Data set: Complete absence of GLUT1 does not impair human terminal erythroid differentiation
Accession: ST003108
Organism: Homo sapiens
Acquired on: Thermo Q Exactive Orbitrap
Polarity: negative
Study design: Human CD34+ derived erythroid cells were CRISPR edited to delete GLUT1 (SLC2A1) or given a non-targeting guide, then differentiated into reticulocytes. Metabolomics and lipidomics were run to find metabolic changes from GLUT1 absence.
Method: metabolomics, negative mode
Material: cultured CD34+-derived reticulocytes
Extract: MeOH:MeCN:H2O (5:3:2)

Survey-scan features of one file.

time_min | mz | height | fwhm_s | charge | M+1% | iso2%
2.12 | 301.0406 | 2.7e4 | 1 | - | - | -
2.12 | 315.2537 | 1.7e4 | 1 | - | - | -
2.12 | 150.0080 | 1.4e4 | 3 | - | - | -
2.12 | 122.0313 | 8.8e3 | 2 | - | - | -
2.12 | 368.2182 | 7.0e3 | 7 | - | - | -
2.13 | 257.1755 | 6.1e4 | 2 | 1 | 16 | -
2.13 | 819.5178 | 5.2e4 | 4 | 1 | 48 | -
2.13 | 373.0447 | 3.8e4 | 1 | - | - | -
2.13 | 75.9887 | 2.8e4 | 1 | - | - | -
2.13 | 167.0366 | 2.6e4 | 2 | - | - | -
2.13 | 827.5631 | 2.2e4 | 5 | - | - | -
2.13 | 451.2699 | 2.1e4 | 1 | - | - | -
2.13 | 76.9859 | 2.0e4 | 1 | - | - | -
2.13 | 220.1461 | 1.7e4 | 2 | - | - | -
2.13 | 455.2761 | 1.7e4 | 6 | - | - | -
2.13 | 403.3066 | 1.6e4 | 1 | - | - | -
2.13 | 264.9848 | 1.3e4 | 1 | - | - | -
2.13 | 232.1829 | 1.1e4 | 1 | - | - | -
2.13 | 817.5783 | 9.2e3 | 4 | - | - | -
2.14 | 183.1380 | 2.3e4 | 5 | - | - | -
2.14 | 279.1599 | 1.9e4 | 1 | - | - | -
2.14 | 219.1747 | 1.2e4 | 2 | - | - | -
2.14 | 419.2832 | 8.9e3 | 6 | - | - | -
2.14 | 531.2478 | 5.8e3 | 5 | - | - | -
2.15 | 365.1380 | 5.9e4 | 2 | - | - | -
2.15 | 339.2359 | 3.6e4 | 7 | 1 | 21 | -
2.15 | 381.1954 | 3.4e4 | 11 | - | - | -
2.15 | 769.5020 | 3.4e4 | 3 | 1 | 46 | -
2.15 | 343.2670 | 3.2e4 | 23 | 1 | 28 | -
2.15 | 357.2464 | 3.2e4 | 8 | - | - | -
2.15 | 748.5686 | 3.1e4 | 5 | 1 | 43 | -
2.15 | 845.5325 | 2.1e4 | 2 | 1 | 38 | -
2.15 | 579.4124 | 2.0e4 | 2 | - | - | -
2.15 | 144.0441 | 2.0e4 | 8 | - | - | -
2.15 | 267.1964 | 2.0e4 | 5 | - | - | -
2.15 | 524.2776 | 1.4e4 | 3 | - | - | -
2.15 | 753.5627 | 1.3e4 | 5 | - | - | -
2.15 | 373.2775 | 1.1e4 | 31 | - | - | -
2.15 | 786.5293 | 1.1e4 | 4 | - | - | -
2.15 | 341.2514 | 1.0e4 | 5 | - | - | -
2.15 | 368.2647 | 9.9e3 | 5 | - | - | -
2.15 | 266.1512 | 9.7e3 | 5 | - | - | -
2.15 | 816.5320 | 9.5e3 | 7 | - | - | -
2.15 | 615.3597 | 8.9e3 | 6 | - | - | -
2.15 | 843.5939 | 8.2e3 | 3 | - | - | -
2.15 | 101.0592 | 7.6e3 | 5 | - | - | -
2.15 | 404.2546 | 7.4e3 | 3 | - | - | -
2.15 | 689.4957 | 7.0e3 | 5 | - | - | -
2.15 | 183.1016 | 6.3e3 | 6 | - | - | -
2.15 | 477.3433 | 5.0e4 | 2 | - | - | -
2.15 | 167.0190 | 4.8e4 | 2 | - | - | -
2.15 | 467.2318 | 4.3e4 | 29 | 1 | 30 | -
2.15 | 239.1648 | 4.0e4 | 3 | - | - | -
2.15 | 224.0314 | 3.8e4 | 3 | - | - | -
2.15 | 389.1822 | 3.7e4 | 2 | - | - | -
2.15 | 445.0843 | 2.8e4 | 3 | - | - | -
2.15 | 313.1809 | 2.4e4 | 2 | - | - | -
2.15 | 225.0071 | 2.1e4 | 2 | - | - | -
2.15 | 225.0311 | 1.5e4 | 3 | - | - | -
2.15 | 841.5791 | 1.5e4 | 5 | - | - | -
2.15 | 463.0954 | 1.3e4 | 2 | - | - | -
2.15 | 241.0626 | 1.2e4 | 5 | - | - | -
2.15 | 509.2606 | 1.2e4 | 6 | - | - | -
2.15 | 714.5081 | 1.2e4 | 5 | - | - | -
2.15 | 794.5697 | 1.2e4 | 8 | - | - | -
2.15 | 832.6074 | 1.0e4 | 6 | - | - | -
2.15 | 439.1824 | 9.7e3 | 6 | - | - | -
2.15 | 219.0871 | 9.6e3 | 6 | - | - | -
2.15 | 521.2191 | 9.2e3 | 6 | - | - | -
2.15 | 473.4014 | 8.5e3 | 2 | - | - | -
2.15 | 256.1996 | 8.0e3 | 6 | - | - | -
2.15 | 219.1021 | 6.8e3 | 6 | - | - | -
2.15 | 790.5966 | 6.7e3 | 2 | - | - | -
2.15 | 75.0071 | 6.3e3 | 4 | - | - | -
2.15 | 238.0944 | 4.6e3 | 6 | - | - | -
2.16 | 426.1869 | 2.9e4 | 18 | - | - | -
2.16 | 195.0441 | 1.1e4 | 7 | - | - | -
2.16 | 472.2586 | 9.6e3 | 5 | - | - | -
2.16 | 365.0881 | 9.6e3 | 7 | - | - | -
2.16 | 508.1912 | 6.8e3 | 5 | - | - | -
2.16 | 199.0062 | 5.9e3 | 3 | - | - | -
2.16 | 211.1265 | 5.1e3 | 3 | - | - | -
2.17 | 795.5179 | 5.3e4 | 4 | - | - | -
2.17 | 857.5183 | 5.2e4 | 3 | 1 | 50 | -
2.17 | 405.3039 | 2.3e4 | 17 | 1 | 35 | -
2.17 | 345.2829 | 1.7e4 | 17 | - | - | -
2.17 | 417.2677 | 1.6e4 | 6 | - | - | -
2.17 | 390.2773 | 1.6e4 | 5 | - | - | -
2.17 | 161.0992 | 1.5e4 | 16 | - | - | -
2.17 | 185.1173 | 1.0e4 | 6 | - | - | -
2.17 | 325.2566 | 7.2e3 | 5 | - | - | -
2.17 | 88.0388 | 7.0e3 | 3 | - | - | -
2.17 | 199.0967 | 6.2e3 | 6 | - | - | -
2.18 | 883.5341 | 3.6e4 | 5 | 1 | 50 | -
2.18 | 319.2276 | 2.9e4 | 3 | - | - | -
2.18 | 243.1961 | 2.5e4 | 2 | - | - | -
2.18 | 821.5331 | 2.3e4 | 5 | 1 | 61 | -
2.18 | 249.1491 | 1.0e4 | 2 | - | - | -
2.18 | 185.0809 | 8.4e3 | 7 | - | - | -
2.18 | 539.3389 | 1.6e4 | 2 | - | - | -
2.18 | 452.2936 | 9.8e3 | 4 | - | - | -
2.18 | 198.0632 | 9.1e3 | 7 | - | - | -
2.18 | 309.1734 | 8.5e3 | 5 | - | - | -
2.18 | 114.0181 | 8.3e3 | 3 | - | - | -
2.18 | 653.3589 | 8.0e3 | 4 | - | - | -
2.18 | 226.0238 | 7.9e3 | 4 | - | - | -
2.18 | 327.2725 | 5.9e3 | 3 | - | - | -
2.19 | 221.1541 | 5.5e4 | 2 | - | - | -
2.19 | 187.0966 | 1.2e4 | 7 | - | - | -
2.19 | 136.8617 | 1.1e4 | 4 | - | - | -
2.19 | 589.3369 | 7.7e3 | 6 | - | - | -
2.20 | 319.1399 | 4.7e4 | 2 | - | - | -
2.20 | 343.1703 | 3.7e4 | 6 | - | - | -
2.20 | 333.1559 | 2.8e4 | 2 | - | - | -
2.20 | 122.9742 | 7.2e3 | 5 | - | - | -
2.21 | 635.3356 | 4.1e4 | 2 | - | - | -
2.21 | 423.1120 | 2.8e4 | 2 | - | - | -
2.21 | 437.1275 | 2.4e4 | 2 | - | - | -
2.21 | 291.1602 | 2.9e4 | 2 | - | - | -
2.21 | 261.1494 | 1.3e4 | 3 | - | - | -
2.21 | 354.2026 | 1.0e4 | 16 | - | - | -
2.21 | 158.9742 | 9.1e3 | 5 | - | - | -
2.21 | 111.0184 | 7.9e3 | 5 | - | - | -
2.21 | 129.0179 | 7.0e3 | 6 | - | - | -
2.21 | 381.2597 | 6.3e3 | 5 | - | - | -
2.21 | 156.0654 | 5.8e3 | 3 | - | - | -
2.22 | 293.2122 | 4.0e4 | 3 | 1 | 22 | -
2.22 | 197.1538 | 2.7e4 | 5 | - | - | -
2.22 | 291.1963 | 2.2e4 | 2 | - | - | -
2.22 | 321.2433 | 1.6e4 | 1 | - | - | -
2.22 | 355.2489 | 9.4e3 | 3 | - | - | -
2.22 | 281.2120 | 9.0e3 | 8 | - | - | -
2.22 | 285.2433 | 8.7e3 | 7 | - | - | -
2.22 | 719.5341 | 8.2e3 | 3 | - | - | -
2.22 | 726.5436 | 8.2e3 | 4 | - | - | -
2.22 | 838.4328 | 8.0e3 | 2 | - | - | -
2.22 | 535.3499 | 7.8e3 | 9 | - | - | -
2.22 | 156.9434 | 7.1e3 | 3 | - | - | -
2.22 | 173.1172 | 7.1e3 | 5 | - | - | -
2.22 | 611.4021 | 6.8e3 | 4 | - | - | -
2.22 | 221.0812 | 5.8e3 | 3 | - | - | -
2.23 | 247.1699 | 5.1e4 | 1 | - | - | -
2.23 | 285.2068 | 1.3e4 | 3 | - | - | -
2.23 | 749.5731 | 7.6e3 | 10 | - | - | -
2.24 | 169.0336 | 5.2e4 | 1 | - | - | -
2.24 | 211.0455 | 4.7e4 | 1 | - | - | -
2.24 | 771.5175 | 3.9e4 | 6 | - | - | -
2.24 | 73.0099 | 3.1e4 | 2 | - | - | -
2.24 | 313.2383 | 2.9e4 | 6 | - | - | -
2.24 | 118.9611 | 2.7e4 | 1 | - | - | -
2.24 | 379.2157 | 2.1e4 | 2 | - | - | -
2.24 | 513.2368 | 1.9e4 | 5 | - | - | -
2.24 | 147.0290 | 1.9e4 | 1 | - | - | -
2.24 | 427.0677 | 1.8e4 | 1 | - | - | -
2.24 | 309.1377 | 1.3e4 | 3 | - | - | -
2.24 | 833.5175 | 1.3e4 | 3 | - | - | -
2.24 | 450.2624 | 9.2e3 | 9 | - | - | -
2.24 | 404.2913 | 2.0e4 | 17 | - | - | -
2.24 | 150.9877 | 9.5e3 | 2 | - | - | -
2.24 | 127.0386 | 9.4e3 | 8 | - | - | -
2.24 | 843.5509 | 7.5e3 | 4 | - | - | -
2.25 | 539.3380 | 5.8e4 | 2 | - | - | -
2.26 | 772.5218 | 1.8e4 | 5 | - | - | -
2.26 | 223.1696 | 1.6e4 | 2 | - | - | -
2.26 | 686.9712 | 9.2e3 | 3 | - | - | -
2.26 | 725.4925 | 8.8e3 | 4 | - | - | -
2.26 | 769.5024 | 6.3e4 | 3 | 1 | 47 | -
2.26 | 363.1846 | 3.0e4 | 17 | - | - | -
2.26 | 283.2276 | 2.2e4 | 5 | - | - | -
2.26 | 353.2081 | 1.3e4 | 8 | - | - | -
2.26 | 847.5484 | 1.0e4 | 2 | - | - | -
2.26 | 279.2327 | 1.0e4 | 8 | - | - | -
2.26 | 267.1964 | 9.3e3 | 2 | - | - | -
2.26 | 344.2701 | 8.6e3 | 7 | - | - | -
2.26 | 241.0625 | 7.8e3 | 4 | - | - | -
2.27 | 335.1502 | 6.2e4 | 2 | - | - | -
2.27 | 528.2727 | 4.1e4 | 2 | 1 | 25 | -
2.27 | 687.4114 | 2.0e4 | 2 | - | - | -
2.27 | 591.3901 | 1.3e4 | 3 | - | - | -
2.27 | 723.3881 | 9.9e3 | 2 | - | - | -
2.27 | 311.2589 | 9.4e3 | 7 | - | - | -
2.27 | 786.5299 | 6.6e3 | 2 | - | - | -
2.28 | 403.2883 | 6.0e4 | 18 | - | - | -
2.28 | 505.2115 | 3.7e4 | 2 | 1 | 22 | -
2.28 | 797.5334 | 3.6e4 | 6 | 1 | 57 | -
2.28 | 459.2056 | 3.4e4 | 2 | 1 | 27 | -
2.28 | 790.5379 | 2.8e4 | 20 | 1 | 51 | -
2.28 | 469.2827 | 2.5e4 | 27 | - | - | -
2.28 | 671.4167 | 2.2e4 | 2 | - | - | -
2.28 | 860.5401 | 1.5e4 | 2 | - | - | -
2.28 | 561.3796 | 1.4e4 | 4 | - | - | -
2.28 | 413.1659 | 1.3e4 | 19 | - | - | -
2.28 | 859.5330 | 1.3e4 | 3 | - | - | -
2.28 | 521.2189 | 1.1e4 | 10 | - | - | -
2.28 | 371.0656 | 1.0e4 | 2 | - | - | -
2.28 | 456.2707 | 8.6e3 | 4 | - | - | -
2.28 | 793.5594 | 5.8e3 | 4 | - | - | -
2.28 | 795.5175 | 3.7e4 | 3 | - | - | -
2.28 | 241.0384 | 1.1e4 | 2 | - | - | -
2.28 | 593.3923 | 1.0e4 | 9 | - | - | -
